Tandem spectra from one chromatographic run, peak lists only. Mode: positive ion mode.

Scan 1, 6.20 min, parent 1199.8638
809.577:14 808.576:53 807.572:100 608.922:4 608.419:5 434.293:3 433.290:13 417.286:3 416.282:22 415.279:86

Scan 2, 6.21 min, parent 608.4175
608.416:6 467.265:6 449.253:7 431.240:4 412.270:4 359.282:4 358.279:24 357.277:100 339.265:5

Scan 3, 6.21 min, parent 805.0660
609.421:8 608.920:21 608.418:23 433.290:17 416.283:19 415.279:100 410.324:7 375.288:4 358.281:4 357.277:14

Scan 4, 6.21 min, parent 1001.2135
824.557:7 823.553:9 806.571:7 805.568:11 805.069:22 804.564:19 610.425:9 609.923:7 609.420:50 608.916:100 608.416:100 607.374:10 375.286:10 357.275:30

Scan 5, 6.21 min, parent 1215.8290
826.551:3 825.546:16 824.540:46 823.538:100 823.451:3 431.257:16

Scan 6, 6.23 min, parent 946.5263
832.470:44 831.463:94 717.408:46 716.402:71 578.304:38 577.298:64 569.333:67 525.303:50 462.239:100 428.250:47 412.222:48 315.167:37 263.137:100 229.155:42

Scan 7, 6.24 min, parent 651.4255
651.427:100 516.232:5 473.198:5 357.275:12 306.276:4 280.234:8 279.229:11 262.067:7 261.220:5 261.073:13 260.074:100 246.054:5 245.050:13 161.138:7

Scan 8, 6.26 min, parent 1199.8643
811.480:3 809.590:7 808.578:28 807.574:56 806.569:4 805.557:13 434.290:4 433.293:17 419.189:7 416.283:18 415.281:100 414.268:22 413.263:71

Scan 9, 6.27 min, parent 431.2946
431.297:100 429.230:2 414.238:2 413.236:9 395.214:3 358.284:1 357.276:9 275.203:2 247.162:2 235.173:2 215.179:4 201.169:2 175.109:2 135.121:2

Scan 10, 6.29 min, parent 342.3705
342.371:100 203.221:3 202.220:17 200.202:5 187.230:3 186.222:31 184.208:12 183.027:2 165.023:3

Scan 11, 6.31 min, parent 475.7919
467.265:66 450.256:43 449.256:87 447.239:41 431.242:54 415.281:79 413.268:37 337.273:97 337.206:38 307.286:35 306.278:93 276.122:40 189.128:33 184.076:100

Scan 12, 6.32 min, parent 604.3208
604.322:52 414.265:7 413.263:31 215.050:15 214.047:100 192.064:3 146.060:3

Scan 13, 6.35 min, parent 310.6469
284.043:28 267.037:21 266.034:100 248.025:28 247.165:12 240.051:45 238.039:34 230.014:21 222.046:16 220.031:13 213.171:12 186.023:12 133.106:11 119.090:10

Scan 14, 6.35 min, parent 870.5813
604.327:9 500.343:5 500.284:5 499.326:7 488.334:6 479.295:20 478.291:100 460.285:22 437.200:6 393.255:8 357.276:6 338.269:9 337.274:63 184.072:6

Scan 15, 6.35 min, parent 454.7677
449.245:9 433.289:28 416.283:28 415.281:100 401.216:7 357.274:26 353.197:12 335.197:14 282.283:14 193.123:8 184.078:7 177.164:8 165.093:10 155.010:19

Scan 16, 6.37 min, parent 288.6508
274.011:17 272.987:10 270.962:14 259.011:11 257.001:11 256.003:45 252.952:16 240.100:22 214.941:25 196.927:10 184.077:100 125.003:23 104.111:13 86.101:18

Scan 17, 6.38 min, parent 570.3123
522.351:7 521.340:29 520.338:83 502.326:8 465.247:6 429.228:5 313.271:10 266.028:6 262.082:8 258.110:8 203.010:9 184.075:100 105.114:7 104.111:32

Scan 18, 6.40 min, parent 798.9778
796.483:9 544.314:11 543.327:32 542.321:89 521.369:8 520.335:63 483.310:7 483.265:11 477.270:8 428.177:7 357.267:9 192.063:8 184.076:7 104.113:100

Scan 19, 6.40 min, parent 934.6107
544.324:6 543.322:27 542.318:100 520.337:5 483.246:11 104.111:16

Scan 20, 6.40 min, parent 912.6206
544.333:3 543.322:14 542.318:43 522.342:5 521.341:26 520.337:100 483.249:9 184.074:11 104.111:13

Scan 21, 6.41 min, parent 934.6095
544.327:5 543.324:23 542.317:100 520.337:10 495.300:3 484.247:8 483.249:9 104.110:25

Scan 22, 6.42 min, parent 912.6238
544.327:3 543.323:8 542.319:26 522.349:9 521.342:33 520.336:100 502.333:5 483.236:6 184.074:17 104.111:15

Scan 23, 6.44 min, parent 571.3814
520.337:16 449.258:17 431.242:11 355.258:11 343.236:19 316.246:28 315.243:100 314.276:19 313.270:46 202.157:27 184.075:15 168.173:13 155.012:10 86.105:10

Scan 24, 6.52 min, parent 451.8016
450.299:7 429.066:7 415.318:10 391.241:11 370.886:12 357.276:12 314.275:17 313.273:100 282.278:22 223.070:7 221.150:9 155.011:22 104.112:9 98.986:7

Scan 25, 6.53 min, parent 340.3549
340.355:100 268.099:4 217.162:3 217.076:3 213.164:3 212.988:4 203.016:3 200.200:28 195.011:4 192.972:4 187.225:5 186.221:31 148.117:3 107.055:3

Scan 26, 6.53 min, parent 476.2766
467.265:13 449.255:13 434.235:21 433.229:100 415.221:20 353.265:17 337.272:17 314.277:16 313.273:78 308.295:14 306.278:41 251.032:14 202.160:22 195.005:49

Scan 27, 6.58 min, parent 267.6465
228.977:18 216.977:38 198.970:13 190.964:25 185.076:7 184.074:100 162.951:9 149.016:19 136.934:7 131.006:12 125.001:8 112.996:9 104.111:34 86.103:13

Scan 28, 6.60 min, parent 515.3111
513.312:4 478.324:6 460.247:8 459.246:100 313.272:9 146.983:5 104.112:52

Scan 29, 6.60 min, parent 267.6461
228.980:9 216.978:32 198.967:15 190.967:22 185.078:9 184.074:100 172.952:12 167.024:10 162.946:10 154.949:9 149.016:13 125.002:13 112.994:13 104.112:36

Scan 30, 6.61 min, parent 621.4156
621.418:100 559.023:1 540.002:2 527.249:1 502.245:1 477.990:2 395.261:1 393.976:1 255.171:1 230.048:1 184.073:2 160.961:1 155.106:1 148.009:1

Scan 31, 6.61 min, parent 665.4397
665.444:100 663.431:4 496.331:4 357.279:4 353.223:4 335.219:4 320.255:4 307.194:5 240.112:4 184.075:9 181.083:4 173.139:4 155.106:4 104.115:5

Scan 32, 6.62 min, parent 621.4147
621.417:100 602.024:3 558.011:5 541.033:3 540.036:3 540.002:9 495.335:3 455.999:4 449.193:3 393.963:6 279.230:3 265.012:3 230.046:7 181.089:3

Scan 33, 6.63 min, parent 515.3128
513.356:6 513.307:10 478.329:8 460.242:8 459.246:100 313.275:10 184.075:6 146.983:9 104.113:39 86.101:5

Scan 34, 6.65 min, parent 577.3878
577.392:100 575.285:6 475.249:6 419.304:4 339.324:4 331.208:4 223.059:4 216.952:4 189.167:4 156.017:4 155.015:4 141.112:5 104.113:12 95.093:4

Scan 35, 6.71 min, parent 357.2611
357.259:100 215.185:8 199.152:9 179.038:7 154.937:8 149.139:9 147.119:11 135.120:16 121.106:18 119.090:26 109.107:12 105.072:12 95.090:10 93.075:10

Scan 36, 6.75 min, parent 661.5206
329.274:6 298.238:7 297.240:36 280.239:25 279.231:100 261.219:16 243.211:7 173.134:6 165.127:6 135.120:8 123.119:8 110.110:5 109.104:9 104.111:8

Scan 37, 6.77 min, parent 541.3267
539.320:14 504.343:5 486.263:9 485.262:100 483.245:6 339.284:5 146.984:7 104.111:73

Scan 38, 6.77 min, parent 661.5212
329.265:6 311.255:6 298.245:4 297.240:24 280.233:10 279.232:100 262.226:4 261.223:26 243.208:9 209.155:4 149.134:4 137.134:4 135.120:4 95.092:5

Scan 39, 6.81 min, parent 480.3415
480.343:100 464.269:16 463.271:16 339.291:37 335.183:17 306.289:15 248.080:16 240.101:45 189.130:19 184.073:45 175.153:21 149.105:19 140.073:15 104.111:53

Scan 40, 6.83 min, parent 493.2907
493.295:9 491.283:8 491.244:12 354.198:6 246.989:6 184.075:100 177.056:7 165.130:5 165.094:6 155.013:27 125.008:9 109.105:6 104.113:27 98.989:39

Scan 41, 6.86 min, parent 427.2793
427.279:100 329.196:11 311.185:28 303.111:5 293.177:8 219.208:5 215.057:5 191.094:7 157.097:5 149.135:11 149.099:17 115.035:5 110.109:5 66.003:5

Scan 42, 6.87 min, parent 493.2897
364.220:9 353.092:6 329.218:7 329.194:8 311.189:12 287.110:7 211.176:6 199.062:8 184.074:100 176.992:13 155.013:46 125.002:9 104.112:14 98.990:30

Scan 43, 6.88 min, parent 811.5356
811.537:100 767.507:7 698.727:6 559.297:8 537.120:6 518.311:11 512.297:6 484.251:9 395.213:8 351.254:10 177.111:14 160.098:8 135.001:6 133.087:13

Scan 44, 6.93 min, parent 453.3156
453.315:100 451.274:3 433.290:3 415.279:3 361.269:4 355.220:4 337.204:4 313.269:2 294.223:2 268.176:2 137.064:4 123.046:4 115.039:13 98.988:6

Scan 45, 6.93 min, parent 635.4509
502.258:5 373.225:10 371.152:5 357.206:5 356.217:15 355.212:100 354.190:5 353.199:5 339.188:8 338.203:11 337.203:74 317.088:6 165.030:6 147.104:5

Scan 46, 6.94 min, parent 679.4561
679.458:100 677.456:1 520.268:2 420.214:1 355.213:2 352.279:1 352.198:1 351.254:6 350.230:1 317.205:1 222.183:2 221.151:1 128.118:1 111.121:1

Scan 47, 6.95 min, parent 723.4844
723.476:67 721.400:15 720.392:27 356.267:13 355.259:50 315.251:15 298.246:11 297.240:59 280.233:22 279.231:100 262.221:12 261.221:22 161.131:10 109.104:17

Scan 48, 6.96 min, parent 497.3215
497.320:100 495.303:4 451.254:3 273.068:3 258.124:4 221.119:3 211.147:3 185.142:3 184.075:41 177.129:3 135.123:3 104.110:8 86.102:3 84.088:3

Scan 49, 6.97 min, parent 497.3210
497.322:100 495.316:8 479.321:3 478.333:2 344.195:3 245.113:2 223.107:2 184.074:45 165.093:5 133.041:2 131.074:2 123.046:2 104.112:3 98.988:3

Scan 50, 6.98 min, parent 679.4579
679.461:100 579.242:5 509.193:6 451.175:5 367.243:6 352.260:5 351.251:39 351.183:8 349.238:5 341.049:5 313.249:5 200.216:6 184.053:5 101.065:5

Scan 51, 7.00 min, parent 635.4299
635.429:100 633.354:5 571.284:4 536.234:5 356.223:7 355.214:32 337.207:5 317.205:6 246.131:4 196.104:4 190.955:4 148.008:4 107.093:4 94.048:4

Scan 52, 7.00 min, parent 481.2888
479.305:26 356.151:32 355.222:16 337.200:22 318.250:34 317.240:100 235.183:15 215.097:16 214.992:16 191.107:15 187.038:67 177.125:20 120.085:17 81.077:21

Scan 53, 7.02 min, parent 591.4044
591.409:100 589.288:3 468.229:3 442.227:6 321.248:3 317.207:5 302.155:4 301.148:4 300.889:3 299.139:14 291.158:3 277.213:5 187.151:3 180.103:4

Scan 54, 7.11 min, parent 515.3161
515.316:100 513.349:11 513.314:8 422.214:8 421.202:12 251.025:11 198.980:22 195.001:9 190.091:7 185.144:8 177.999:7 177.168:7 176.993:37 155.009:12

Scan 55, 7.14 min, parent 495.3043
495.300:8 493.335:5 237.112:6 229.043:5 187.146:6 184.074:37 173.021:8 155.012:100 135.120:6 133.087:8 109.105:5 104.111:11 98.989:20 95.091:6

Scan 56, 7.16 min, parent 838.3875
838.384:100 675.335:5 533.341:5 480.299:6 459.787:5 429.295:25 405.314:6 349.230:6 333.164:5 263.149:5 262.142:6 244.129:16 138.083:5 135.000:7

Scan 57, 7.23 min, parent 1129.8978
753.602:4 735.589:7 360.296:36 359.291:100 357.280:4 342.283:4 341.286:18 341.237:3 245.224:3 223.170:3 205.194:3 195.142:6 177.163:4 169.122:4

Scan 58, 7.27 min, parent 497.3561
497.356:49 495.311:7 187.077:5 185.132:9 184.074:19 156.020:4 155.012:100 149.097:5 124.044:20 123.046:5 112.124:5 109.106:12 98.989:57 95.088:5

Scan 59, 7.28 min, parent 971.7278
838.597:4 762.626:5 696.285:4 674.417:4 538.381:4 516.371:5 515.367:4 499.370:12 499.326:13 498.354:41 497.358:100 497.222:7 194.112:4 104.110:7

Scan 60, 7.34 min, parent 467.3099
467.311:100 421.268:2 318.246:8 317.244:37 295.160:1 294.314:3 261.192:2 194.127:4 193.120:1 185.122:1 155.010:4 151.076:3 150.977:1 98.990:3

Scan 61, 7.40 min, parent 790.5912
469.315:9 468.316:33 467.311:100 466.305:10 346.271:11

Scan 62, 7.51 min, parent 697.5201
697.524:100 695.501:4 682.643:4 623.397:5 554.412:4 501.359:4 411.161:4 373.245:5 323.239:5 277.229:4 276.132:4 149.101:5 127.081:4 122.038:5

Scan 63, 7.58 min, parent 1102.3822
936.227:4 904.779:4 645.006:9 644.013:100 631.269:4 569.363:4 483.369:8 482.370:10 481.363:41 321.134:4 279.227:4 241.100:4 135.005:5 132.989:4

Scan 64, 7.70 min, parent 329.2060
240.268:62 219.060:8 210.923:5 201.096:6 165.052:7 159.120:6 122.106:6 109.068:7 92.069:7 91.058:100

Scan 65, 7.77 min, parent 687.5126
378.268:8 377.265:39 335.253:3 334.240:17 333.238:100

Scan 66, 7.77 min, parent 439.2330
355.212:14 338.206:29 337.203:100 319.193:19 202.171:4 187.148:4 181.109:4 165.093:11 123.056:4 121.105:7 119.092:5 117.076:7 107.093:10 105.075:6

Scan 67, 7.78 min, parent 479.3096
479.308:100 461.293:7 396.252:9 395.250:10 328.187:13 327.193:6 317.256:9 243.094:6 191.054:6 187.031:6 184.893:6 175.114:7 111.011:6 95.055:6

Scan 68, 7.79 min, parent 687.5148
522.815:4 379.155:4 377.265:24 334.245:26 333.238:100 333.178:4 321.241:3 311.199:4 279.195:3 205.144:5 191.137:4 172.110:4 157.125:4 135.010:4

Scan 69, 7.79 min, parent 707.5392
358.276:10 357.277:35 339.259:9 315.254:8 298.244:21 297.240:39 280.234:28 279.233:100 261.221:9 243.209:6 229.160:6 223.169:6 161.131:7 155.104:6

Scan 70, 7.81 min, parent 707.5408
358.280:13 357.277:53 339.273:13 333.261:19 298.247:19 297.240:66 280.235:22 279.232:100 275.200:10 261.223:19 261.188:9 161.135:9 137.135:11 123.122:10

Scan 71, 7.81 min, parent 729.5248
729.525:100 724.304:6 580.758:6 499.300:6 421.254:6 377.265:15 329.187:6 309.238:8 298.247:8 258.147:6 191.127:7 177.113:8 147.104:6 133.092:12

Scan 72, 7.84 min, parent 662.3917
662.395:22 659.472:7 543.264:9 378.266:39 378.226:10 377.266:100 337.209:9 310.259:12 309.236:53 293.136:9 291.207:8 269.163:7 197.087:7 177.117:9

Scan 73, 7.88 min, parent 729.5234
729.527:100 727.495:10 462.293:7 426.886:6 377.273:14 309.245:9 293.204:8 197.118:6 195.120:6 177.109:15 143.059:6 133.086:8 91.072:7 89.064:8

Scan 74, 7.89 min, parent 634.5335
502.260:5 349.287:35 348.285:100 347.262:6 346.249:5 319.225:6 310.185:5 309.245:11 307.225:17 293.167:7 180.104:6 142.945:6 135.083:6 133.091:13

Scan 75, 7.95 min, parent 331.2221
293.141:5 241.267:23 240.267:38 225.095:6 223.039:5 199.028:5 175.078:5 149.136:6 135.121:7 109.108:7 98.072:6 95.094:7 92.064:10 91.058:100

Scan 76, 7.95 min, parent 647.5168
645.425:4 645.354:3 472.384:4 471.376:6 339.148:4 337.259:5 336.259:25 335.254:100 333.234:18 332.226:22 331.225:25 323.196:3 277.138:3 133.087:4

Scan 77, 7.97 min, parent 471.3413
471.341:100 456.186:8 322.251:11 321.273:19 300.227:6 295.149:6 276.170:6 205.093:5 173.053:8 165.089:6 161.129:6 151.121:6 151.078:8 137.056:6

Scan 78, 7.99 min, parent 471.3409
471.340:100 333.151:5 322.283:6 321.274:25 317.179:4 239.088:4 225.162:4 213.084:4 206.149:4 173.105:4 173.064:6 148.085:6 136.007:4 109.101:4

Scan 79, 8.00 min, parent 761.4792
761.479:100 744.452:4 664.441:4 471.338:7 455.219:3 434.239:4 249.169:5 227.162:4 209.077:5 147.103:5 141.104:3 133.087:5 119.089:4 115.111:3

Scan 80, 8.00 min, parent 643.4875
335.250:15 333.236:8 332.227:27 331.221:100

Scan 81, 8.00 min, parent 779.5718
733.403:7 472.338:33 471.339:100 470.332:8 336.257:7 335.252:14 332.229:33 331.222:71 191.125:8 177.115:7 161.121:8 145.103:6 133.091:9 89.067:9

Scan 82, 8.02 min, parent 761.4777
761.486:100 450.285:8 333.119:6 331.225:10 248.089:6 241.105:7 237.158:7 237.112:8 209.132:7 184.074:9 149.083:6 147.106:9 133.091:28 129.102:7

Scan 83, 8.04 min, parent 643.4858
335.253:21 333.235:7 332.227:26 331.223:100

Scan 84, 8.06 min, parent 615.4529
613.389:4 502.254:4 479.250:4 395.259:6 361.256:4 335.250:8 333.230:4 332.230:21 331.224:100 308.229:6 307.221:36 279.117:4 135.010:5 81.080:4

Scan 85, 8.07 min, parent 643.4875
641.397:3 543.269:3 542.257:5 335.256:11 334.245:4 333.235:6 332.223:25 331.225:100 293.203:3

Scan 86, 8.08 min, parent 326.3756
326.377:100 187.226:13 186.223:92 184.207:12

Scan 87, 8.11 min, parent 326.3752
326.376:100 187.226:10 186.222:77 184.206:10

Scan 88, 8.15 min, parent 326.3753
326.376:100 187.226:8 186.222:72 184.206:8

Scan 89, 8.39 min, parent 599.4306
357.213:3 355.215:13 338.208:20 337.202:100 321.088:5 319.193:16 317.179:3 295.152:4

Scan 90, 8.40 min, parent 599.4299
464.292:6 370.707:6 355.216:15 338.204:13 337.205:100 319.197:17 300.887:6 224.147:6 207.130:8 192.038:6 188.118:7 176.081:6 133.103:6 129.095:7

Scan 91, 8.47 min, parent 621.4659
621.466:100 540.012:5 520.263:2 495.221:2 371.961:3 338.244:6 337.234:46 321.161:2 310.104:2 307.225:6 281.093:2 177.069:2 168.001:2 97.071:2

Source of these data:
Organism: Mus musculus
Mass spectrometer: maXis 4G
Run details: treatment: vehicle; material: feces; extract: methanol-water (7:3); time: time point 3
Title: Bile acids gavage experiment
Tags: bile acids, mice
